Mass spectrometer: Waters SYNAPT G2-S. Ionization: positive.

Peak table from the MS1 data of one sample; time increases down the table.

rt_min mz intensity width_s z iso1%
1.68 171.088 4.9e3 16 - -
1.68 223.106 4.3e3 16 - -
1.68 139.003 4.2e3 20 - -
1.68 180.102 3.4e3 25 - -
1.68 226.069 2.1e3 28 - -
1.68 403.157 1.4e3 25 - -
1.76 367.149 1.0e5 15 - -
1.76 165.066 1.9e4 15 - -
1.76 110.035 1.8e4 12 - -
1.76 166.072 1.3e4 24 - -
1.76 297.108 5.7e3 20 - -
1.76 181.097 5.2e3 28 - -
1.76 178.123 4.1e3 24 - -
1.76 230.080 3.8e3 37 - -
1.76 182.080 3.0e3 53 - -
1.76 138.091 2.2e3 25 - -
1.76 251.102 2.1e3 33 - -
1.76 173.079 2.0e3 37 - -
1.76 279.095 1.6e3 20 - -
1.82 180.088 1.1e5 12 - -
1.82 120.081 1.1e5 12 1 8
1.82 290.160 4.9e4 17 1 13
1.82 154.050 4.5e4 12 - -
1.82 256.118 3.1e4 12 - -
1.82 166.086 1.7e4 17 - -
1.82 288.123 1.6e4 25 - -
1.82 103.054 1.2e4 33 - -
1.82 221.092 7.7e3 17 - -
1.82 217.104 6.6e3 25 - -
1.82 175.087 5.7e3 12 - -
1.82 319.135 5.5e3 20 - -
1.82 164.107 5.1e3 20 - -
1.82 169.097 4.8e3 17 - -
1.82 184.097 4.6e3 20 - -
1.82 227.102 4.5e3 20 - -
1.82 316.096 3.6e3 15 - -
1.82 163.060 3.5e3 32 - -
1.82 204.064 3.1e3 32 - -
1.82 236.091 3.0e3 29 - -
1.82 137.071 2.8e3 12 - -
1.82 196.097 2.5e3 33 - -
1.82 209.092 2.3e3 25 - -
1.82 178.086 2.0e3 29 - -
1.82 358.108 2.0e3 17 - -
1.82 191.081 1.8e3 25 - -
1.82 244.062 1.7e3 20 - -
1.82 345.060 1.7e3 20 - -
1.82 160.076 1.6e3 37 - -
1.88 197.067 1.9e5 12 - -
1.88 174.091 2.2e4 15 - -
1.88 129.055 1.8e4 20 - -
1.88 279.134 1.7e4 20 - -
1.88 223.096 1.2e4 15 - -
1.88 401.141 1.1e4 15 1 20
1.88 274.165 9.7e3 15 - -
1.88 240.123 8.1e3 15 - -
1.88 207.111 6.6e3 20 - -
1.88 194.118 6.6e3 15 - -
1.88 238.107 6.2e3 24 - -
1.88 171.065 5.9e3 12 - -
1.88 255.084 4.9e3 20 - -
1.88 237.123 4.8e3 20 - -
1.88 213.123 4.5e3 20 - -
1.88 192.102 4.4e3 20 - -
1.88 126.092 3.5e3 25 - -
1.88 225.074 3.2e3 41 - -
1.88 218.081 3.2e3 24 - -
1.88 107.049 3.0e3 20 - -
1.88 159.029 2.7e3 42 - -
1.88 295.125 2.7e3 15 - -
1.88 224.091 2.6e3 20 - -
1.88 213.074 2.3e3 29 - -
1.88 264.087 2.3e3 33 - -
1.88 139.039 2.2e3 32 - -
1.88 234.076 2.1e3 24 - -
1.88 252.086 2.1e3 45 - -
1.88 222.113 2.1e3 25 - -
1.88 126.055 2.0e3 15 - -
1.88 201.074 2.0e3 12 - -
1.88 257.100 2.0e3 29 - -
1.88 211.108 2.0e3 37 - -
1.88 262.107 1.9e3 37 - -
1.88 241.068 1.8e3 12 - -
1.88 206.081 1.8e3 45 - -
1.88 196.060 1.8e3 15 - -
1.88 381.079 1.7e3 32 - -
1.88 111.044 1.5e3 25 - -
1.88 178.050 1.5e3 24 - -
1.88 339.068 1.4e3 32 - -
1.96 181.072 1.1e6 17 - -
1.96 188.071 1.1e5 17 - -
1.96 146.060 4.8e4 17 - -
1.96 134.097 3.8e4 37 - -
1.96 201.123 1.9e4 17 - -
1.96 283.128 1.1e4 20 - -
1.96 132.045 1.1e4 37 - -
1.96 205.097 1.0e4 17 - -
1.96 130.050 9.7e3 25 - -
1.96 302.196 9.3e3 29 - -
1.96 195.112 8.3e3 37 - -
